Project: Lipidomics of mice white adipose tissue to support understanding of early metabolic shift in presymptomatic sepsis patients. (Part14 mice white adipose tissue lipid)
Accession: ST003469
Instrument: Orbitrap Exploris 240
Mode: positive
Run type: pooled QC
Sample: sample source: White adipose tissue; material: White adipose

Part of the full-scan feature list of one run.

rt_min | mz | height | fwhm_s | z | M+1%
0.56 | 243.183 | 4.0e7 | 3 | 2 | 28
0.56 | 384.772 | 2.8e7 | 3 | 2 | 46
0.56 | 485.358 | 2.7e7 | 3 | 1 | 26
0.57 | 202.180 | 6.3e7 | 3 | 1 | 12
0.58 | 316.212 | 1.0e8 | 3 | 1 | 18
0.59 | 599.390 | 3.4e7 | 3 | 1 | 34
0.61 | 221.111 | 4.5e8 | 3 | 1 | 13
0.61 | 240.113 | 7.9e6 | 5 | - | -
0.62 | 238.099 | 3.7e9 | 7 | 1 | 14
0.62 | 207.057 | 2.0e8 | 6 | 1 | 13
0.62 | 220.089 | 1.3e8 | 5 | 1 | 14
0.62 | 240.080 | 9.9e6 | 6 | - | -
0.63 | 202.078 | 5.3e7 | 6 | 1 | 10
0.63 | 203.086 | 1.3e7 | 6 | - | -
0.64 | 430.244 | 2.3e7 | 5 | - | -
0.72 | 205.079 | 1.0e8 | 3 | 1 | 12
0.72 | 471.073 | 1.1e7 | 3 | 1 | 21
0.72 | 613.351 | 8.1e6 | 3 | 1 | 42
0.73 | 393.286 | 1.2e7 | 3 | 1 | 35
0.74 | 449.349 | 2.9e7 | 4 | 1 | 25
0.74 | 437.193 | 1.6e7 | 5 | 1 | 24
0.74 | 376.259 | 9.9e6 | 4 | 1 | 26
0.75 | 415.211 | 9.3e8 | 3 | 1 | 27
0.75 | 488.301 | 4.0e8 | 4 | 1 | 30
0.75 | 432.238 | 2.7e8 | 3 | 1 | 26
0.75 | 460.269 | 1.8e8 | 5 | 1 | 31
0.75 | 652.304 | 1.1e8 | 4 | 1 | 42
0.75 | 474.285 | 5.1e7 | 5 | 1 | 34
0.75 | 846.442 | 4.7e7 | 3 | 1 | 62
0.75 | 281.138 | 2.6e7 | 3 | 1 | 17
0.75 | 453.167 | 1.9e7 | 5 | 1 | 28
0.75 | 295.118 | 1.7e7 | 3 | 1 | 15
0.75 | 458.254 | 1.6e7 | 3 | 1 | 26
0.75 | 299.121 | 7.4e6 | 4 | - | -
0.75 | 502.316 | 7.4e6 | 4 | 1 | 22
0.76 | 397.201 | 1.4e7 | 3 | 1 | 29
0.77 | 250.119 | 2.4e7 | 3 | - | -
0.87 | 245.111 | 9.2e6 | 3 | 1 | 14
0.89 | 223.064 | 1.1e7 | 4 | - | -
1.07 | 434.170 | 1.9e7 | 5 | 1 | 38
1.08 | 297.082 | 1.8e8 | 3 | 1 | 22
1.08 | 223.064 | 1.3e8 | 3 | - | -
1.08 | 389.112 | 8.9e7 | 3 | 1 | 30
1.08 | 299.062 | 8.0e7 | 3 | 1 | 20
1.08 | 371.101 | 5.3e7 | 4 | 1 | 32
1.08 | 281.051 | 2.3e7 | 3 | - | -
1.08 | 225.043 | 2.3e7 | 3 | - | -
1.08 | 224.062 | 1.6e7 | 4 | 1 | 11
1.08 | 355.070 | 1.3e7 | 3 | 1 | 25
1.08 | 225.060 | 1.3e7 | 4 | - | -
1.08 | 520.340 | 1.1e7 | 7 | 1 | 31
1.09 | 411.094 | 1.2e7 | 5 | 1 | 34
1.09 | 427.068 | 7.7e6 | 6 | 1 | 32
1.23 | 356.389 | 1.9e7 | 4 | 1 | 25
1.34 | 522.355 | 1.2e7 | 4 | 1 | 28
1.35 | 496.340 | 3.2e7 | 4 | 1 | 27
1.39 | 449.079 | 8.0e6 | 3 | 1 | 39
1.42 | 508.188 | 7.6e7 | 6 | 1 | 45
1.42 | 529.399 | 1.4e7 | 5 | 1 | 34
1.43 | 463.131 | 6.4e8 | 4 | 1 | 42
1.43 | 371.101 | 3.6e8 | 4 | 1 | 30
1.43 | 297.082 | 3.2e8 | 4 | - | -
1.43 | 223.064 | 2.7e8 | 4 | - | -
1.43 | 445.120 | 2.5e8 | 4 | 1 | 39
1.43 | 299.062 | 1.4e8 | 4 | - | -
1.43 | 480.157 | 1.3e8 | 4 | 1 | 41
1.43 | 298.082 | 6.3e7 | 4 | - | -
1.43 | 355.070 | 4.9e7 | 4 | 1 | 34
1.43 | 299.078 | 4.0e7 | 4 | 1 | 16
1.43 | 281.051 | 3.6e7 | 4 | - | -
1.43 | 225.043 | 3.4e7 | 4 | - | -
1.43 | 300.061 | 3.0e7 | 4 | - | -
1.43 | 225.060 | 2.9e7 | 4 | - | -
1.43 | 202.078 | 2.2e7 | 5 | 1 | 13
1.43 | 301.058 | 2.0e7 | 4 | 1 | 13
1.43 | 429.089 | 1.9e7 | 4 | 1 | 32
1.43 | 227.022 | 1.3e7 | 4 | - | -
1.43 | 248.059 | 8.3e6 | 4 | - | -
1.44 | 224.062 | 3.6e7 | 4 | 1 | 6
1.44 | 467.125 | 1.7e7 | 4 | 1 | 27
1.45 | 485.112 | 2.2e7 | 6 | 1 | 39
1.45 | 501.087 | 1.5e7 | 6 | 1 | 48
1.45 | 604.363 | 1.2e7 | 4 | 1 | 37
1.45 | 522.204 | 1.1e7 | 6 | - | -
1.53 | 523.097 | 1.3e7 | 3 | 1 | 45
1.53 | 540.124 | 9.8e6 | 3 | 1 | 48
1.57 | 355.070 | 1.4e7 | 4 | 1 | 27
1.58 | 654.332 | 9.5e6 | 3 | 1 | 36
1.83 | 358.368 | 9.0e6 | 5 | 1 | 23
1.88 | 523.097 | 1.8e7 | 4 | 1 | 48
1.92 | 524.371 | 1.8e7 | 5 | 1 | 30
2.00 | 224.063 | 1.1e7 | 5 | 1 | 20
2.02 | 554.176 | 1.5e9 | 5 | 1 | 52
2.02 | 371.101 | 1.4e9 | 5 | 1 | 33
2.02 | 537.149 | 3.7e8 | 5 | 1 | 48
2.02 | 519.139 | 1.3e8 | 5 | 1 | 51
2.02 | 355.070 | 1.3e8 | 5 | 1 | 29
2.02 | 223.064 | 7.8e7 | 5 | - | -
2.02 | 202.078 | 4.3e7 | 5 | 1 | 11
2.02 | 445.120 | 2.2e7 | 5 | - | -
2.02 | 559.131 | 2.1e7 | 5 | 1 | 44
2.02 | 225.043 | 2.0e7 | 5 | - | -
2.02 | 299.062 | 2.0e7 | 5 | - | -
2.02 | 297.082 | 1.9e7 | 6 | 1 | 21
2.02 | 315.093 | 1.6e7 | 5 | 1 | 26
2.02 | 375.094 | 1.6e7 | 5 | 1 | 28
2.02 | 446.121 | 1.1e7 | 5 | - | -
2.02 | 225.061 | 1.1e7 | 4 | - | -
2.02 | 281.051 | 9.0e6 | 5 | 1 | 26
2.02 | 285.010 | 7.2e6 | 4 | - | -
2.03 | 575.105 | 1.7e7 | 7 | - | -
2.03 | 203.086 | 1.0e7 | 5 | - | -
2.05 | 582.207 | 8.6e7 | 7 | 1 | 48
2.05 | 596.223 | 1.8e7 | 7 | 1 | 45
2.06 | 284.331 | 1.1e7 | 5 | 1 | 29
2.17 | 686.574 | 1.2e7 | 5 | 1 | 43
2.18 | 353.266 | 8.3e6 | 3 | 1 | 22
2.18 | 745.514 | 7.8e6 | 4 | 1 | 42
2.19 | 691.530 | 1.2e7 | 6 | 1 | 43
2.24 | 371.101 | 1.5e8 | 5 | 1 | 33
2.24 | 355.070 | 2.3e7 | 5 | 1 | 31
2.25 | 440.410 | 1.4e8 | 5 | 1 | 30
2.28 | 690.141 | 8.9e6 | 5 | 1 | 59
2.29 | 540.124 | 1.2e7 | 6 | 1 | 51
2.29 | 523.097 | 9.6e6 | 5 | 1 | 51
2.36 | 519.139 | 1.0e7 | 5 | 1 | 48
2.43 | 690.141 | 2.3e7 | 4 | 1 | 64
2.44 | 429.089 | 3.4e7 | 4 | 1 | 41
2.44 | 447.099 | 1.5e7 | 5 | 1 | 39
2.44 | 537.149 | 8.8e6 | 5 | 1 | 50
2.91 | 656.226 | 1.0e8 | 7 | 1 | 61
2.91 | 649.124 | 1.8e7 | 7 | 1 | 57
2.91 | 670.243 | 1.6e7 | 8 | - | -
2.91 | 671.243 | 1.1e7 | 8 | - | -
2.92 | 371.101 | 3.3e8 | 6 | 1 | 30
2.92 | 225.043 | 1.5e7 | 5 | - | -
2.92 | 429.089 | 1.1e7 | 5 | 1 | 42
2.93 | 628.195 | 2.9e9 | 6 | 1 | 60
2.93 | 223.064 | 2.2e8 | 6 | - | -
2.93 | 611.168 | 1.4e8 | 6 | 1 | 57
2.93 | 445.120 | 1.0e8 | 6 | 1 | 38
2.93 | 593.158 | 8.6e7 | 6 | 1 | 52
2.93 | 202.078 | 7.0e7 | 4 | 1 | 13
2.93 | 355.070 | 5.7e7 | 5 | 1 | 30
2.93 | 224.062 | 3.1e7 | 6 | 1 | 8
2.93 | 389.112 | 2.4e7 | 6 | 1 | 28
2.93 | 225.060 | 2.2e7 | 6 | - | -
2.93 | 203.086 | 1.7e7 | 4 | - | -
2.93 | 633.151 | 1.7e7 | 5 | 1 | 51
2.93 | 299.062 | 1.1e7 | 5 | - | -
2.93 | 629.140 | 9.1e6 | 6 | - | -
2.94 | 241.074 | 1.1e7 | 6 | - | -
3.02 | 747.592 | 8.3e6 | 3 | 1 | 46
3.15 | 381.298 | 2.4e7 | 4 | 1 | 25
3.15 | 742.637 | 1.1e7 | 5 | 1 | 47
3.15 | 557.443 | 8.7e6 | 3 | 2 | 68
3.16 | 801.576 | 1.2e7 | 3 | 1 | 45
3.17 | 747.592 | 2.4e7 | 5 | 1 | 41
3.18 | 690.140 | 8.0e6 | 4 | 1 | 60
3.20 | 614.143 | 4.9e7 | 4 | 1 | 56
3.21 | 593.158 | 1.0e7 | 5 | 1 | 52
3.23 | 550.235 | 1.5e7 | 4 | 1 | 49
3.24 | 445.120 | 3.2e8 | 4 | 1 | 42
3.24 | 522.204 | 2.7e8 | 4 | 1 | 46
3.24 | 429.089 | 1.7e7 | 4 | 1 | 39
3.24 | 449.115 | 8.1e6 | 3 | 1 | 22
3.24 | 505.178 | 7.6e6 | 4 | 1 | 47
3.26 | 630.171 | 3.6e7 | 3 | 1 | 58
3.26 | 658.204 | 8.7e6 | 3 | - | -
3.27 | 554.176 | 7.8e7 | 4 | 1 | 52
3.27 | 519.139 | 5.2e7 | 3 | 1 | 48
3.27 | 447.099 | 1.7e7 | 4 | 1 | 37
3.28 | 468.441 | 9.3e7 | 4 | 1 | 31
3.28 | 503.108 | 1.9e7 | 4 | 1 | 47
3.28 | 778.211 | 7.9e6 | 3 | 1 | 70
3.29 | 521.118 | 1.6e7 | 4 | 1 | 48
3.29 | 611.168 | 1.5e7 | 5 | 1 | 57
3.30 | 630.195 | 1.8e7 | 6 | 1 | 41
3.30 | 656.226 | 1.1e7 | 3 | 1 | 53
3.33 | 371.316 | 3.5e7 | 3 | 1 | 24
3.33 | 393.298 | 8.2e6 | 3 | 1 | 23
3.34 | 593.158 | 1.0e7 | 4 | 1 | 60
3.43 | 355.070 | 7.2e6 | 5 | 1 | 31
3.44 | 371.101 | 6.0e7 | 4 | 1 | 31
3.44 | 478.178 | 5.1e7 | 4 | 1 | 44
3.44 | 297.082 | 1.0e7 | 4 | - | -
3.45 | 593.158 | 1.9e7 | 4 | 1 | 53
3.45 | 431.068 | 1.5e7 | 4 | 1 | 41
3.45 | 521.118 | 1.4e7 | 3 | 1 | 44
3.45 | 656.226 | 1.0e7 | 4 | 1 | 59
3.45 | 723.588 | 8.4e6 | 4 | 1 | 45
3.46 | 630.172 | 8.1e7 | 3 | 1 | 60
3.46 | 538.145 | 2.5e7 | 4 | 1 | 49
3.46 | 595.135 | 1.9e7 | 3 | 1 | 61
3.46 | 635.129 | 1.1e7 | 3 | 1 | 58
3.47 | 658.203 | 1.3e7 | 4 | 1 | 59
3.58 | 538.144 | 3.9e8 | 4 | 1 | 49
3.58 | 521.118 | 3.3e8 | 4 | 1 | 48
3.58 | 566.176 | 2.3e7 | 4 | 1 | 50
3.58 | 299.062 | 1.5e7 | 4 | - | -
